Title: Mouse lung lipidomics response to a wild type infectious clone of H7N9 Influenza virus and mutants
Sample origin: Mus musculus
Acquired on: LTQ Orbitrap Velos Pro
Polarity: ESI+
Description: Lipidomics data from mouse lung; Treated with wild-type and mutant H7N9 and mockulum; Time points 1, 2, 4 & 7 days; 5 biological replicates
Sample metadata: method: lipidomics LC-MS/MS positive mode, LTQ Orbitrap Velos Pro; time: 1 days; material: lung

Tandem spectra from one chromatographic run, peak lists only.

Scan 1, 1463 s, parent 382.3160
strong (>30%): 103.0447 175.0771 364.2832
medium (5-30%): 337.3182 365.3234 322.2700
weak (<5%): 319.2804 301.2395 346.3553 114.9751 336.2259

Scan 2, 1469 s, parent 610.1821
strong (>30%): 285.0094 355.0694 221.0838 149.0447 299.0615 400.9841 281.0509
medium (5-30%): 239.0946 344.9753 266.9987 418.9953 167.0553 225.0438
weak (<5%): 268.9789 415.0368 326.9655 184.0732 147.0648 339.0377 283.0293 100.1123 359.0237

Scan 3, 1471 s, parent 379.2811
strong (>30%): 361.2401
medium (5-30%): 362.2706 321.0891 334.2478 333.3541 319.2462 291.1758 322.8441 281.1435 295.1941 335.3298 305.2314 338.1584 165.0883 265.0132
weak (<5%): 123.1372 320.2082 251.1844 276.2169 337.2656 185.0478 203.0983 99.1078 343.9759 231.1414 350.2936 249.2485 237.1594 253.1813 307.2809 303.2185 277.1584 343.1051 268.1758 296.2257 163.0983

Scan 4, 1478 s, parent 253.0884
strong (>30%): 235.1748 210.9394 194.9607
medium (5-30%): 217.1053 193.1803 197.0772 151.0676 236.1241 225.2108 168.9547
weak (<5%): 123.0854 177.0839 189.0491 111.1315 179.0724 161.0996 139.1509 209.2609 137.1075 196.1048 181.1389 191.1050

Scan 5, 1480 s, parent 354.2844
strong (>30%): 103.0284 175.0106 337.1937
medium (5-30%): 336.3636 266.9230 309.2291
weak (<5%): 295.2755

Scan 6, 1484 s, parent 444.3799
strong (>30%): 399.2837 426.2577 381.2272 427.2757
medium (5-30%): 363.3317 429.1984 339.2165 384.1859 409.1758 386.3538 281.2185 341.2029 325.2646 100.1029 337.1665 400.2231 312.1559 347.3102 122.9875 175.0956 370.2993 321.0002 297.1086 365.3357 165.1228
weak (<5%): 309.1593 401.0593 323.1683 408.2062 305.1588 340.3437 359.0870 326.9530 343.3443 414.0211 125.0987

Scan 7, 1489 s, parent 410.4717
strong (>30%): 216.9853
medium (5-30%): 392.2190 365.2650 393.3156 350.2344 369.1529 328.2759 347.2950
weak (<5%): 374.2975 141.0829 217.8120 352.3952 123.0904 367.1089 313.2427 375.3479 278.2074 322.1873 351.1238 336.1623 263.2013 251.1478 181.1183 99.0417 233.2193

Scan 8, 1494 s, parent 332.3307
strong (>30%): 212.1988 118.9943 287.1775 240.2424
medium (5-30%): 269.0674 290.2857 315.1755 314.1046 169.0841 91.1192
weak (<5%): 167.1966 213.1777 256.0318 185.0894 113.1458 272.0792 289.2332 253.0444 274.7393 253.9716 227.1149 286.2295 291.0609 270.0880 251.3096 218.9918 215.0938 123.1451 157.1195 111.1262 171.1748

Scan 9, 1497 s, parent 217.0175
strong (>30%): 175.9716 199.0541 155.0762 157.1355 172.9972
medium (5-30%): 189.1328 147.1192 173.8912 143.0357 200.1910 158.0677 159.0959 175.0856 89.0751 185.0947
weak (<5%): 161.1465 115.0750 135.1441 116.9302 128.8552 214.0446

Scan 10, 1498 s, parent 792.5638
strong (>30%): 607.6150
medium (5-30%): 606.6344 605.6727 774.6409 651.6703
weak (<5%): 775.5568 608.5010

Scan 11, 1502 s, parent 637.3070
strong (>30%): 353.1869 581.2884
medium (5-30%): 581.2142 525.2269 165.0308 525.1635 297.1246 393.0857 241.0617
weak (<5%): 337.0233 229.0980 469.1118 239.0826 147.1165 469.1568

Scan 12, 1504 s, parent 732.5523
strong (>30%): 183.9865
medium (5-30%): 714.5370
weak (<5%): 715.5414 676.3901 547.4781 669.5081 625.1088 674.2660 576.5383

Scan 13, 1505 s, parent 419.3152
strong (>30%): 275.0437 127.0507 293.1475 401.2768
medium (5-30%): 148.9599 356.1303 402.2921 265.2742 383.3318 374.2199 363.1958 377.1528 361.2201 71.0981 167.0835 359.1938 343.2077 338.1904 122.9910
weak (<5%): 345.2287 261.0316 373.2930 321.1949 302.8187 279.7114 247.0829 307.1873 387.2101 384.2386 371.1864 331.2878 288.9867 155.1666 169.1421 235.1928 216.1601

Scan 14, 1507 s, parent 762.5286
strong (>30%): 577.5487
medium (5-30%): 661.4359 184.0651 605.4398 717.5750 660.5051 744.6323
weak (<5%): 604.4440 745.6061

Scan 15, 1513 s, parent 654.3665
strong (>30%): 637.3693
medium (5-30%): 636.4312 591.4882 609.5643 573.5592 596.5515
weak (<5%): 611.5361 469.4465 638.2205 594.4113 507.3702 567.4618 572.7554 505.6725 618.5143 252.1706 598.4424 513.5267 533.3445 619.5584 540.2779 511.5564 341.3763 217.2134 309.3381 563.5786 367.2845 378.0627 592.8972 369.2838 368.2326

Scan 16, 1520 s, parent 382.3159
strong (>30%): 103.0421 175.0224
medium (5-30%): 337.3018 364.3638 322.1975 365.3123 341.2458 326.2987 382.3147
weak (<5%): 347.3376 269.2248 324.2727 323.1398 319.3329 346.0779 325.2897 175.8841 213.0692

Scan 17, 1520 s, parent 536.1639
strong (>30%): 299.0616 281.0510 149.0447 415.0364
medium (5-30%): 344.9761 359.0283 221.0840 341.0176 223.0632 167.0552 326.9655 239.0943 147.0655
weak (<5%): 225.0425 503.1049 355.0706

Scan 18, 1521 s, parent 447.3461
strong (>30%): 259.0125 147.1165
medium (5-30%): 223.0510 391.1060 177.0305 161.0357 335.0437 149.0229 215.1425 165.0302 361.0246 149.0442 112.9994 343.0160 241.0033 279.1151
weak (<5%): 161.1318 195.0420 271.2057 241.0619 179.0461 159.0807 147.0200 151.0415 91.0536 133.1010 299.7131 225.0427 384.0249 263.1251

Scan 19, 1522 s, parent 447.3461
strong (>30%): 431.0397 289.1099
medium (5-30%): 391.0884 141.0432 335.0944 307.1949 429.2772 294.3446 279.0677
weak (<5%): 99.0407 402.3333 288.1508 343.0888 271.1328 432.0201 387.3787 389.1919 258.9891

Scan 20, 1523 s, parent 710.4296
strong (>30%): 637.3394 581.2783
medium (5-30%): 353.1873 710.4369 525.2092
weak (<5%): 459.1403 184.0728 172.7952 472.7615 514.9109 320.1938 267.9631 215.7591 620.5884 620.5377 368.6871 368.6742

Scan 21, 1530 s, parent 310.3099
strong (>30%): 228.1796 292.2170
medium (5-30%): 293.2510 229.0666 265.2226 268.8858 274.3015 251.1400 222.2313
weak (<5%): 252.1747 275.3269 250.2962 266.1674 240.1366 194.8651 124.1416 245.2204 176.0273 170.1094 144.1518 253.0722 225.2467 163.1732 283.1198 169.0879 103.1120

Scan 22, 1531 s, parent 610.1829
strong (>30%): 355.0694
medium (5-30%): 221.0840 285.0094 299.0617 149.0447 281.0509 239.0947 400.9841 415.0366 418.9955 344.9765
weak (<5%): 266.9986 167.0549 225.0428

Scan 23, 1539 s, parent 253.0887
strong (>30%): 235.1362 210.9582
medium (5-30%): 195.1174 217.1833 207.1550 193.0583 236.0620 168.9221 197.1099 165.1431 225.2040
weak (<5%): 137.0196 123.1022 198.1416 183.1325 151.1098 175.0574 99.0803 147.0718 157.1613 153.1446 135.1023 194.2503 141.0985

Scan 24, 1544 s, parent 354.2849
strong (>30%): 102.9985 175.0133 337.1656
medium (5-30%): 336.2177 309.2117
weak (<5%): 266.9160

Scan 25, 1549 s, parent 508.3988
strong (>30%): 445.3190 307.1547 463.3510
medium (5-30%): 490.3871 307.9121 491.4405
weak (<5%): 289.1021 421.3214 462.5122 141.0646 166.9944

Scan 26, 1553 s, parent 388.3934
strong (>30%): 268.2745 119.0711 343.1385 325.1703
medium (5-30%): 371.2087 370.3148
weak (<5%): 91.1264 163.0937 307.1578 343.9786 353.0734 331.2812 225.2303 328.2197 207.1884 283.2890 330.2396 296.2728 123.1052 100.1273 285.1598

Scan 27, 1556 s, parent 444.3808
strong (>30%): 311.3253 399.2633
medium (5-30%): 381.2116 426.4090 427.3790 429.2301 363.2945 312.3083 386.2478 99.0366 384.2592 281.3259 409.4490
weak (<5%): 339.2592 253.1753 341.3033 399.8970 358.9831 176.9289 123.1464 400.9192 365.2585 223.2513 347.3337 327.1140 323.3210 304.2450 385.1461 370.1773 313.2748 345.2673 321.2901 236.1273 214.0980 296.2310 197.1172

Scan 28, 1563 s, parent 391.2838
strong (>30%): 279.1037 148.9714 113.0348
medium (5-30%): 260.9930 166.9736 373.2603
weak (<5%): 279.8534 374.2247

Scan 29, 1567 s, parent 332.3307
strong (>30%): 212.2074 287.0593 119.0344 240.2758
medium (5-30%): 290.2608 269.2752 314.1949 315.2005 214.2308 91.0347 251.1561 185.0843
weak (<5%): 227.1547 136.0904 287.9002 255.0089 270.1487 268.2263 256.0065 244.1846 113.1471 297.1735 206.1094 214.8622 229.2196 125.0358 211.1553 151.1632 257.3174 241.2336 253.9773

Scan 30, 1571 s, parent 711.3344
strong (>30%): 667.4448 694.5487 653.4681 654.3121 625.3850 614.6190 656.4573 613.3849 631.6382 703.2748 425.3509 635.8831
medium (5-30%): 649.5009 693.6514 582.3448 595.4788 624.4471 571.4979 307.1992 468.1719 652.2499 639.5220 501.5281 550.4325 695.6064 349.2170 640.6250 638.3513 527.5011 513.3825 518.5593 325.2405 392.2419 676.4231 393.2379 543.3858

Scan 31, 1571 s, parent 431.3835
strong (>30%): 98.9841 208.9526
medium (5-30%): 361.0255 343.0150 210.9496 312.2972 149.0446
weak (<5%): 359.0288 311.2939 320.9177 360.0287 151.0414 318.9222 341.0149

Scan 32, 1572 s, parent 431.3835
strong (>30%): 244.1343 320.9123 343.0222 228.1732
medium (5-30%): 318.8769 173.0759 209.0586 227.2400 342.0363 340.8374 198.1573 163.1445 193.1830 344.0177 237.0431 181.1749 226.2459 413.3662 386.2468 211.1117 415.0898 312.3360 272.2148
weak (<5%): 149.1234 191.0788 321.9011 175.0435 361.0026 319.9158 95.1203 208.2344 273.3195 414.3729 147.0932 368.1930 131.1187

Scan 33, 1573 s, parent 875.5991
strong (>30%): 690.7260 817.6515 857.7159 788.5264
medium (5-30%): 761.5447 689.7214 816.9872 858.7656 789.6599 839.6040 575.9148 784.4336 775.7256 577.5868 847.5742 818.4043 756.7882 830.4675
weak (<5%): 569.5231 688.5513 831.7637 525.6223 843.7244 602.8104 751.0415 619.5426 774.5253 395.2075 776.5577 562.5476 792.5809 729.5215 802.5284 579.7175 221.1188 815.6367

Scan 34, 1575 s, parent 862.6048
strong (>30%): 207.9977
medium (5-30%): 677.5454 655.5626 120.9659 184.0730 775.5225
weak (<5%): 95.0857 219.1745 110.0214 287.3132 702.5368 675.2003 362.1478 121.0382 715.5722 684.9711 647.8223 366.0211 856.9520 260.9441 514.9466 615.3094 420.4157

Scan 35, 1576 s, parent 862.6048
strong (>30%): 817.5542
medium (5-30%): 677.6840 775.6611 761.4814 844.5732
weak (<5%): 655.6716 207.9849 862.6161 826.5663 818.2168

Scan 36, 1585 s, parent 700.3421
strong (>30%): 655.3116
medium (5-30%): 682.7911 654.2701 683.6604 644.2238 642.5894
weak (<5%): 641.4583 682.1155 637.4970 613.4422 619.5051 656.1830 599.2529 451.3909

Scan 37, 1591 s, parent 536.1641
strong (>30%): 299.0615 281.0509 149.0447 344.9759
medium (5-30%): 415.0363 167.0552 359.0284 221.0838 326.9653 225.0427 341.0176 223.0630 239.0944 147.0653
weak (<5%): 283.0303 355.0700

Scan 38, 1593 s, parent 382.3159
strong (>30%): 103.0088 175.0602
medium (5-30%): 364.3596 337.2216 365.3039 322.1199
weak (<5%): 340.3609 347.2076 280.2242 283.3126 222.1949

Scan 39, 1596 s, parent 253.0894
strong (>30%): 235.2658 210.9900 195.0220
medium (5-30%): 217.2532 193.1138 207.2207 197.1416 225.1982 169.0430 137.0248 141.1452 179.0717 177.1258
weak (<5%): 152.8720 125.1133 147.1381 113.1376 123.0914 149.1133 210.1336 183.0922 109.1496 175.1913 212.1090

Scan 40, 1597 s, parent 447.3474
strong (>30%): 149.0228
medium (5-30%): 361.0264 343.0136 369.1829 259.0116 181.0248 343.9177 123.1159 441.0696 137.1338 412.1852 328.3144 167.8406 202.8020 153.9301
